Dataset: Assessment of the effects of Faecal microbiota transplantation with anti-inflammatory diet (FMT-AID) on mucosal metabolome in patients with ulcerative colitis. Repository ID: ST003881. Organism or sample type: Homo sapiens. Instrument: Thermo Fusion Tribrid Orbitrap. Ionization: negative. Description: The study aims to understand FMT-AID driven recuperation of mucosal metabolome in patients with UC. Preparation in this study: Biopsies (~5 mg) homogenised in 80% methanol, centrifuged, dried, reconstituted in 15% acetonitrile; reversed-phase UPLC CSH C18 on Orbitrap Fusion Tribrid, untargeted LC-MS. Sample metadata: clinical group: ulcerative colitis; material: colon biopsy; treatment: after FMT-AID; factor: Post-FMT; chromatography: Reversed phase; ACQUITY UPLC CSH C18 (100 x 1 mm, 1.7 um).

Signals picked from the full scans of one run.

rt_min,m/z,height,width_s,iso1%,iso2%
7.09,784.151,9.3e3,122,-,-
7.09,192.993,7.9e3,67,-,-
7.09,161.063,5.1e3,12,-,-
7.12,91.013,4.5e4,12,-,-
7.12,151.040,2.9e4,227,-,-
7.12,615.347,2.6e4,7,-,-
7.12,233.007,2.2e4,11,-,-
7.12,903.423,1.1e4,7,-,-
7.12,638.295,9.7e3,7,-,-
7.12,246.937,6.6e3,11,-,-
7.12,576.864,5.9e3,27,-,-
7.15,731.833,5.0e4,14,67,-
7.15,606.253,3.9e4,7,-,-
7.15,401.241,2.7e4,9,-,-
7.15,408.142,1.3e4,11,-,-
7.15,602.316,1.1e4,12,-,-
7.15,544.278,8.3e3,7,-,-
7.18,421.137,7.3e4,7,21,-
7.18,375.131,3.3e4,7,-,-
7.18,226.070,2.4e4,9,-,-
7.18,219.952,1.6e4,176,-,-
7.18,177.957,1.5e4,266,-,-
7.18,89.025,1.4e4,34,-,-
7.18,517.198,1.0e4,7,-,-
7.18,222.950,1.0e4,20,-,-
7.18,659.254,8.5e3,14,-,-
7.18,127.004,7.5e3,30,-,-
7.18,252.904,6.1e3,36,-,-
7.21,517.263,2.8e4,9,-,-
7.21,370.162,1.4e4,12,-,-
7.21,161.082,9.7e3,18,-,-
7.21,195.066,9.3e3,20,-,-
7.21,530.247,8.2e3,7,-,-
7.21,629.074,6.5e3,12,-,-
7.21,159.979,5.9e3,25,-,-
7.24,373.209,5.7e4,11,22,-
7.24,401.204,4.1e4,11,-,-
7.24,199.059,3.2e4,11,-,-
7.24,193.014,1.5e4,52,-,-
7.24,260.096,1.3e4,7,-,-
